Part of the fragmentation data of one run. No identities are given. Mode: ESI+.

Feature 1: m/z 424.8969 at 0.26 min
peak_mz	RA
90.977	1.000
220.935	0.572
288.922	0.254

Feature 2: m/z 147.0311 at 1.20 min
peak_mz	RA
84.045	0.126
122.019	0.050
124.015	1.000
130.029	0.044
130.050	0.048
142.026	0.090

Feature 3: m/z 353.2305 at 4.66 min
peak_mz	RA
53.078	0.037
61.052	0.045
68.977	0.039
73.936	0.057
171.124	0.049
202.214	0.046
217.083	0.052
353.229	1.000

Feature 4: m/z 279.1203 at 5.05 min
peak_mz	RA
56.965	0.054
67.055	0.108
80.948	0.074
81.070	0.164
95.086	0.139
97.065	0.052
121.101	0.073
122.105	0.094
176.085	0.053
223.100	0.077
255.127	0.125
261.116	0.074
273.065	0.092
279.121	1.000

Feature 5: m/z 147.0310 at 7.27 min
peak_mz	RA
64.928	0.049
123.964	0.269
124.015	1.000
142.026	0.101
147.031	0.048

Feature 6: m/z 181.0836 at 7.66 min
peak_mz	RA
56.965	0.045
57.935	0.055
98.962	0.069
116.972	1.000
123.041	0.121
139.988	0.304
148.962	0.048
181.085	0.062

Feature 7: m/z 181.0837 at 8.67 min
peak_mz	RA
57.935	0.057
98.961	0.072
113.964	0.040
116.972	1.000
123.042	0.130
123.080	0.061
139.988	0.297
181.084	0.085

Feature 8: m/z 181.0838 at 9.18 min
peak_mz	RA
57.935	0.062
64.075	0.044
97.086	0.052
98.962	0.101
113.964	0.115
116.972	1.000
123.042	0.151
123.081	0.069
139.988	0.379
181.084	0.098

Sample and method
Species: Pseudomonas psychrophila
MS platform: Q Exactive
Preparation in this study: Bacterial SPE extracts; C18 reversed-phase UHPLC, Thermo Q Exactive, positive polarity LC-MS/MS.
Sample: method: C18 RP, positive, Q Exactive
Title: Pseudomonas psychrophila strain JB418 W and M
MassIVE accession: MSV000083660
